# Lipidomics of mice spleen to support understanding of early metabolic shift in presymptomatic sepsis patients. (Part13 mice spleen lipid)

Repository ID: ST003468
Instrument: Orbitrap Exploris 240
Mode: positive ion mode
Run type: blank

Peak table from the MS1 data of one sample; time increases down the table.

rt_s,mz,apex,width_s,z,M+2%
244,235.119,1.5e5,3,-,-
244,469.798,5.6e4,4,-,-
244,584.359,5.5e4,36,-,-
245,398.399,4.6e4,5,-,-
246,852.231,1.2e5,4,1,66
248,549.149,1.8e5,4,1,35
248,566.176,2.2e5,9,1,33
248,327.093,5.5e4,5,-,-
249,1130.336,5.6e4,45,-,-
250,519.139,1.0e5,4,1,-
252,441.297,5.0e4,32,-,-
255,852.231,7.1e4,5,1,71
259,778.584,1.0e5,54,-,-
259,673.131,6.2e4,13,-,-
260,797.929,1.1e5,43,-,-
260,817.276,9.2e4,48,-,-
260,744.225,5.3e4,24,1,62
261,654.210,4.9e4,6,-,-
262,297.082,1.8e5,6,1,15
262,299.062,1.7e5,7,1,18
262,617.160,7.2e4,9,1,-
262,281.051,5.0e4,6,-,-
262,964.710,4.8e4,92,1,-
263,798.263,1.2e5,49,3,-
263,355.070,7.0e4,9,1,-
263,928.232,4.6e4,3,1,-
264,817.609,1.4e5,53,-,-
264,672.130,9.5e4,15,-,-
264,633.093,7.1e4,7,1,43
264,1188.378,5.0e4,56,2,-
264,798.932,5.6e4,29,-,-
265,836.958,1.2e5,41,-,-
266,549.150,1.9e5,4,1,36
268,778.916,1.2e5,57,-,-
268,552.197,1.2e5,5,-,-
268,553.198,7.5e4,5,1,-
268,646.738,5.2e4,47,-,-
269,836.626,7.4e4,53,-,-
270,857.615,5.5e4,5,1,-
271,829.583,1.7e5,5,1,19
271,617.466,7.0e4,59,-,-
271,843.600,5.8e4,5,1,-
272,855.971,7.8e4,43,-,-
278,837.200,7.0e4,10,1,48
279,836.200,7.4e4,18,-,-
281,856.974,6.2e4,34,-,-
284,875.318,8.6e4,37,-,-
284,817.945,8.3e4,50,-,-
284,447.346,6.1e4,107,-,-
285,731.534,6.9e4,9,-,-
285,660.997,5.5e4,5,2,-
285,832.295,1.4e5,5,-,-
285,875.653,1.2e5,40,3,-
285,856.640,8.3e4,41,-,-
285,609.381,7.3e4,164,-,-
285,742.196,7.2e4,3,1,-
285,837.627,6.1e4,7,-,-
285,790.587,5.5e4,10,-,-
285,803.243,5.5e4,3,-,-
285,646.988,5.4e4,9,-,-
285,720.539,4.7e4,7,-,-
286,856.305,1.6e5,29,-,-
286,818.282,1.4e5,5,1,33
286,833.296,1.3e5,5,1,49
286,797.162,1.1e5,5,1,81
286,837.292,9.6e4,35,-,-
286,741.196,7.9e4,4,-,-
286,675.507,6.1e4,11,-,-
286,632.227,5.9e4,7,2,-
287,645.400,4.7e4,8,-,-
289,640.195,1.4e5,4,1,40
297,661.248,6.5e4,33,-,-
298,610.403,2.1e5,5,1,-
298,537.313,7.3e4,5,1,-
301,686.181,5.3e4,4,-,-
301,676.010,5.0e4,36,-,-
302,675.759,5.6e4,44,-,-
308,895.334,8.0e4,37,-,-
309,818.240,5.6e4,9,-,-
310,895.000,9.6e4,36,-,-
310,748.542,7.6e4,66,1,-
310,709.518,5.9e4,5,-,-
310,488.301,5.9e4,6,-,-
310,897.666,4.8e4,21,-,-
311,926.250,5.6e4,6,1,84
311,915.016,5.5e4,26,-,-
313,894.666,8.8e4,28,1,-
320,462.147,1.7e5,7,1,24
320,445.120,9.5e4,7,1,31
320,379.014,6.5e4,3,-,-
320,914.347,8.8e4,38,3,-
320,736.204,5.2e4,23,-,-
321,745.878,4.8e4,17,3,-
323,705.031,5.7e4,21,-,-
324,690.269,7.8e4,30,-,-
324,668.227,5.2e4,7,-,-
325,623.169,7.5e4,5,1,50
325,933.360,7.0e4,28,3,-
325,690.522,6.8e4,27,-,-
325,704.779,6.3e4,27,-,-
325,425.364,5.5e4,98,-,-
326,745.546,4.8e4,18,-,-
326,763.056,4.7e4,18,-,-
328,914.013,7.5e4,32,-,-
328,746.044,4.8e4,21,-,-
331,738.541,5.9e4,27,-,-
334,934.029,7.1e4,28,3,-
334,738.706,4.9e4,17,-,-
336,774.563,5.0e4,31,-,-
336,755.551,5.0e4,27,-,-
339,748.045,5.2e4,23,-,-
340,755.718,5.0e4,15,-,-
340,789.575,5.6e4,9,-,-
340,953.711,5.4e4,9,-,-
341,953.377,6.8e4,27,-,-
342,746.149,6.1e4,17,-,-
342,724.038,5.4e4,21,-,-
342,371.101,8.2e4,9,1,-
342,748.380,6.5e4,16,-,-
342,765.058,5.6e4,17,3,-
342,731.201,5.1e4,14,-,-
342,792.571,4.8e4,8,-,-
343,714.215,1.9e5,8,1,54
343,741.043,5.6e4,11,-,-
343,747.149,5.3e4,14,-,-
343,772.563,5.0e4,23,-,-
344,719.541,1.0e5,8,-,-
344,719.290,7.4e4,20,2,-
344,748.148,5.3e4,9,1,-
344,740.876,9.6e4,9,-,-
345,733.547,8.9e4,9,-,-
345,765.224,6.4e4,11,-,-
345,973.057,4.9e4,17,-,-
346,952.708,7.2e4,26,3,-
346,742.245,6.3e4,5,1,59
346,758.054,5.2e4,4,-,-
347,719.039,5.9e4,30,-,-
348,775.232,5.2e4,7,-,-
348,734.302,4.7e4,23,-,-
349,757.886,6.6e4,12,-,-
349,750.550,6.2e4,7,-,-
349,740.709,4.7e4,19,2,-
350,972.055,6.1e4,13,3,-
350,733.800,9.3e4,25,-,-
350,716.520,5.3e4,19,-,-
351,757.720,5.0e4,15,-,-
352,626.216,7.9e4,6,1,50
354,734.051,8.6e4,15,-,-
356,440.410,5.6e4,6,-,-
358,972.724,6.9e4,25,-,-
358,758.221,6.4e4,29,-,-
358,774.898,4.7e4,30,-,-
359,910.218,5.2e4,10,-,-
359,911.219,4.9e4,11,1,-
361,991.736,8.0e4,35,-,-
361,775.066,5.0e4,23,-,-
362,743.212,6.4e4,8,-,-
363,792.076,5.0e4,8,-,-
364,767.727,5.5e4,19,-,-
364,992.071,6.3e4,27,-,-
365,847.605,9.0e4,7,1,-
365,750.383,4.7e4,7,-,-
366,736.040,4.8e4,20,-,-
366,774.731,6.4e4,2,-,-
368,735.873,5.1e4,13,3,-
368,760.056,4.9e4,17,-,-
369,767.561,6.9e4,14,2,-
369,991.402,5.8e4,17,-,-
369,726.532,4.9e4,21,-,-
369,748.812,4.8e4,28,-,-
370,907.314,1.1e5,6,-,-
370,908.313,1.1e5,5,1,-
370,748.562,7.6e4,12,-,-
370,720.874,7.4e4,8,-,-
370,753.219,7.0e4,5,-,-
370,695.022,6.9e4,7,-,-
370,757.888,5.5e4,13,-,-
370,871.180,4.6e4,6,-,-
370,906.314,1.1e5,6,-,-
370,794.413,6.5e4,23,-,-
370,791.742,5.6e4,4,-,-
371,748.311,9.1e4,17,-,-
371,760.391,7.5e4,11,-,-
371,784.573,5.4e4,24,-,-
372,794.579,5.5e4,6,-,-
372,777.401,5.4e4,25,-,-
372,726.028,5.1e4,4,-,-
372,662.498,4.8e4,20,-,-
372,818.596,5.4e4,16,-,-
373,760.223,5.3e4,29,-,-
374,1011.418,5.9e4,29,-,-
374,643.151,4.7e4,10,-,-
374,777.234,8.4e4,13,-,-
375,752.885,7.2e4,5,-,-
376,770.062,5.2e4,13,-,-
376,769.896,5.1e4,20,-,-
376,762.821,6.8e4,25,-,-
378,794.246,6.2e4,17,-,-
378,756.560,5.0e4,8,1,-
378,1010.749,5.2e4,29,-,-
